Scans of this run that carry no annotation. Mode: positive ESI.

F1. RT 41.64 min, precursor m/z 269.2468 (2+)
55.055 11; 57.070 30; 67.054 9; 68.997 4; 69.070 32; 71.086 13; 79.054 7; 81.070 18; 83.085 30; 85.101 5; 93.070 10; 95.086 19; 97.065 10; 97.101 25; 107.086 13; 109.101 10; 111.008 19; 111.080 6; 111.117 9; 121.101 19; 123.117 6; 125.096 5; 135.117 21; 137.132 4; 139.003 100; 139.112 5; 149.132 13; 157.013 36; 163.148 6; 177.164 3; 219.210 10; 237.221 5; 251.179 5

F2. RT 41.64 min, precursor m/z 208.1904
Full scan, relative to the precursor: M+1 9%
65.029 63; 164.188 100; 194.901 74; 202.195 98

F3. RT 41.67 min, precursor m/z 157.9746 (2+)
56.965 5; 57.935 7; 75.945 4; 93.956 6; 98.975 74; 116.972 100; 116.986 60; 131.995 9; 134.959 11; 134.996 29; 152.969 40; 153.007 3; 170.980 6; 175.985 4

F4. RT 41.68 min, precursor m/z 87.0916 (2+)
59.049 7; 59.061 5; 69.034 3; 70.065 57; 87.092 100

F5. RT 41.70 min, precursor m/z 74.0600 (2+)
56.050 17; 57.034 31; 74.060 100

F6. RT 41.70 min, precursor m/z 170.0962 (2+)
59.061 1; 70.065 2; 92.049 8; 93.057 8; 111.092 12; 112.076 1; 145.967 1; 163.977 2; 170.096 100

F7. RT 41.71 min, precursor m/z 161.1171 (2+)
57.070 14; 59.061 6; 72.081 5; 86.337 3; 87.044 100; 91.054 12; 94.017 3; 101.009 7; 102.250 4; 105.034 4; 105.070 34; 118.968 4; 119.019 69; 119.085 28; 119.968 13; 133.065 72; 133.101 27; 135.359 4; 137.030 19; 138.031 3; 146.073 5; 153.575 3; 155.965 3; 159.040 4; 165.733 4

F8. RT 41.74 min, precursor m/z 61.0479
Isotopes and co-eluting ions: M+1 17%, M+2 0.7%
61.042 17; 61.048 100

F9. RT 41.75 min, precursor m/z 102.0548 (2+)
56.050 100; 57.070 15; 58.065 4; 58.073 15; 60.045 16; 60.081 15; 74.060 8; 84.044 27; 84.081 8; 102.055 20

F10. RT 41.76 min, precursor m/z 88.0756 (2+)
60.045 3; 70.065 33; 71.049 3; 72.998 4; 88.076 100

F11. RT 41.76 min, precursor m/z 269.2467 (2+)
55.055 12; 57.070 32; 67.054 11; 68.997 4; 69.070 35; 71.086 12; 79.054 4; 81.070 17; 83.085 29; 85.101 6; 93.070 9; 95.085 17; 97.065 9; 97.101 22; 107.085 12; 109.101 11; 111.008 18; 111.080 8; 111.117 7; 121.101 16; 123.117 8; 125.096 3; 135.117 18; 137.132 5; 139.003 100; 139.112 4; 149.133 12; 157.013 34; 163.148 8; 219.211 9; 237.221 5; 251.179 4

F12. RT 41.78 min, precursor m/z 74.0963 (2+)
56.050 4; 57.034 7; 74.096 100

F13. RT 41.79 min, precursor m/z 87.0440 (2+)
59.049 14; 59.061 7; 69.034 6; 70.065 100; 87.044 70

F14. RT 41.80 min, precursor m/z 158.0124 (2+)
56.965 4; 57.935 9; 75.945 6; 93.956 6; 98.975 76; 116.972 100; 116.986 59; 131.995 8; 134.959 11; 134.996 29; 152.969 40; 170.980 5; 175.985 4

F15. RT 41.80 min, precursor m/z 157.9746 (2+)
57.935 9; 75.945 5; 88.076 5; 98.975 64; 102.091 6; 116.972 100; 116.986 51; 131.995 7; 134.958 6; 134.996 34; 152.969 40; 153.007 5; 170.980 6; 175.985 6

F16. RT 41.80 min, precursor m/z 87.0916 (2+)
59.049 17; 69.034 7; 70.065 44; 87.092 100

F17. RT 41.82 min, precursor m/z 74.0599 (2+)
56.050 19; 57.034 33; 74.060 100

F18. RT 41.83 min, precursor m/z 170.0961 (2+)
68.050 1; 70.065 2; 92.049 8; 93.057 8; 110.068 1; 111.092 13; 145.967 1; 163.977 1; 170.096 100

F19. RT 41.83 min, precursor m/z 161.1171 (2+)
57.070 13; 59.049 4; 60.045 3; 77.495 3; 81.070 4; 87.044 100; 91.054 5; 101.071 4; 105.070 31; 117.070 5; 118.967 7; 119.019 30; 119.085 31; 119.968 12; 133.065 71; 133.101 25; 134.164 3; 135.599 3; 137.030 14; 143.086 4; 146.073 11; 154.964 5; 155.965 3

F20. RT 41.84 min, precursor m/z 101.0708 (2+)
53.003 6; 55.055 30; 56.050 7; 57.070 100; 59.049 6; 59.061 27; 60.045 6; 101.071 8

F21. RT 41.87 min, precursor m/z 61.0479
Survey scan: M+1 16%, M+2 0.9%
61.042 16; 61.048 100

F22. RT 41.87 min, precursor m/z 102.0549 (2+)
56.050 100; 57.070 16; 58.065 8; 58.073 12; 60.045 17; 60.081 10; 74.060 6; 74.096 4; 84.044 29; 84.081 15; 85.065 3; 102.055 20

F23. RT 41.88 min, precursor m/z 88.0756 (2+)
56.050 1; 60.045 3; 70.065 29; 71.049 2; 71.068 3; 72.998 3; 88.076 100

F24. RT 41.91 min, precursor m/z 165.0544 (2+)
57.070 6; 67.054 4; 69.034 8; 81.070 13; 91.054 4; 93.070 3; 95.049 3; 95.085 12; 107.085 5; 109.065 11; 109.101 11; 119.086 11; 121.101 3; 123.044 100; 123.080 7; 123.117 3; 137.060 44; 137.096 4; 147.080 5; 147.117 5; 165.055 92

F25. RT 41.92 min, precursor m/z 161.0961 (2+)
57.070 1; 87.044 6; 91.054 1; 105.070 7; 119.019 2; 119.086 2; 119.968 1; 121.065 2; 133.065 5; 133.101 8; 143.086 1; 146.073 7; 161.096 100

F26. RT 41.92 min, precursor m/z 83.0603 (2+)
53.039 3; 55.055 100; 56.050 31; 83.060 60

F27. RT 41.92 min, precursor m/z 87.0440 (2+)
59.049 6; 59.061 9; 70.065 100; 87.044 31

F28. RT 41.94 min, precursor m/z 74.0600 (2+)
56.050 25; 57.034 32; 74.060 100

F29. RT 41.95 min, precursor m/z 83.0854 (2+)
55.055 100; 56.050 28; 83.085 8

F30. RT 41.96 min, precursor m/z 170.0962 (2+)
59.061 1; 68.050 2; 70.065 3; 92.049 9; 93.057 8; 111.092 23; 112.076 1; 145.967 1; 163.977 2; 170.096 100

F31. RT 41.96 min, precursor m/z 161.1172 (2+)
57.070 8; 57.299 3; 59.061 4; 62.664 3; 68.050 4; 72.081 7; 77.276 4; 77.646 3; 81.070 4; 82.426 3; 87.044 100; 91.054 7; 95.385 3; 97.623 3; 101.071 3; 102.387 3; 105.033 5; 105.070 55; 105.346 3; 105.983 3; 118.967 6; 119.019 11; 119.086 28; 119.968 16; 119.971 6; 121.065 7; 133.065 77; 133.101 54; 143.053 5; 143.086 7; 143.118 4; 146.073 37; 172.415 4; 173.975 3; 179.974 3

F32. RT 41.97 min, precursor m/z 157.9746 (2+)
56.965 3; 57.935 6; 75.945 5; 93.956 7; 98.975 43; 116.972 100; 116.986 36; 131.995 10; 134.959 10; 134.996 18; 152.969 38; 170.980 5; 175.985 4

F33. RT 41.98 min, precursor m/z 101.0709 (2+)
53.003 7; 55.055 28; 56.050 7; 57.070 100; 59.061 52; 60.045 8; 83.060 3; 101.071 11

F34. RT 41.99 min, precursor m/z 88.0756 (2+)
60.045 3; 70.065 32; 71.049 2; 71.069 3; 72.998 3; 88.076 100; 91.623 1

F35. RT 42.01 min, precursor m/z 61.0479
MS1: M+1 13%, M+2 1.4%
61.042 19; 61.048 100

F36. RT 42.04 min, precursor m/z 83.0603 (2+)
53.003 4; 53.039 4; 55.055 100; 56.050 27; 83.060 52

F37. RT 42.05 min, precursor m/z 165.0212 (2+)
57.070 2; 62.982 1; 67.054 1; 69.034 19; 78.985 1; 81.070 2; 95.086 3; 96.995 7; 105.070 1; 107.085 1; 109.065 1; 109.101 2; 119.085 2; 121.101 1; 122.071 1; 123.044 1; 123.080 3; 123.117 1; 137.026 2; 137.096 1; 142.035 1; 147.010 2; 147.081 2; 147.117 2; 148.087 1; 165.021 100

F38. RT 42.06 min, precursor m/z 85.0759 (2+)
51.229 1; 55.916 1; 56.050 2; 57.034 2; 57.070 5; 57.870 1; 58.065 16; 65.039 1; 67.054 14; 68.050 22; 76.515 1; 76.917 1; 85.076 100; 91.620 1; 91.623 1

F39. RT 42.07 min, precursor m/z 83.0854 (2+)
53.003 3; 53.039 4; 55.055 100; 56.050 20; 83.085 9

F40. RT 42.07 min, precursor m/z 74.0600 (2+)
56.050 21; 57.034 25; 74.060 100

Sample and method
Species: Mus musculus
Acquired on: Thermo Exactive Plus Orbitrap
Method: HILIC, positive mode
Time: 9 h
Treatment: cystine starvation plus LPS
Genotype: wild type
Material: bone marrow-derived macrophages
This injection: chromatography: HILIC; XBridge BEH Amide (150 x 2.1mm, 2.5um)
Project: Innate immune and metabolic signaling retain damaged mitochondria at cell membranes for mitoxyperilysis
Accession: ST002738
